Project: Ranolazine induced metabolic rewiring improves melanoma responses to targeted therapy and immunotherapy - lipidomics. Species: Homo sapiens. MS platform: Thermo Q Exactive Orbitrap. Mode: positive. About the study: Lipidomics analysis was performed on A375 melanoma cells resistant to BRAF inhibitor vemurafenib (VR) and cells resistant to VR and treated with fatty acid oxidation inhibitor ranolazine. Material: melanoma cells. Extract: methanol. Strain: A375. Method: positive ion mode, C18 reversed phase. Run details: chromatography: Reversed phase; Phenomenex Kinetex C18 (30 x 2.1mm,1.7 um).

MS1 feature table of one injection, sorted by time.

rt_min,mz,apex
0.11,353.2327,1.3e4
0.14,207.1747,1.2e4
0.21,244.8962,3.5e5
0.21,274.9901,3.4e5
0.23,416.7323,3.1e5
0.23,183.9746,3.0e5
0.23,166.9342,2.7e5
0.25,364.7816,3.4e5
0.25,376.8452,2.9e5
0.25,353.2661,2.7e5
0.25,422.7406,2.6e5
0.27,462.8421,3.0e5
0.27,150.0137,2.9e5
0.27,306.8888,2.6e5
0.27,240.8595,2.3e5
0.29,446.8329,3.5e5
0.29,528.8361,3.1e5
0.29,582.9945,2.9e5
0.29,296.0090,2.8e5
0.29,136.9401,2.7e5
0.29,288.8600,2.5e5
0.31,396.8837,3.6e5
0.31,404.8479,3.4e5
0.31,127.9202,3.1e5
0.31,262.8416,3.1e5
0.31,266.8780,3.0e5
0.31,204.9674,2.7e5
0.31,308.9334,2.1e5
0.33,129.0546,3.1e5
0.33,320.9957,2.8e5
0.35,501.0889,3.1e5
0.35,219.1015,2.8e5
0.35,145.0495,2.4e5
0.35,127.0391,2.3e5
0.35,230.9641,1.8e5
0.35,182.9020,1.6e5
0.35,148.0604,1.1e5
0.37,299.0143,2.5e5
0.37,460.2698,2.4e5
0.37,273.1674,1.7e5
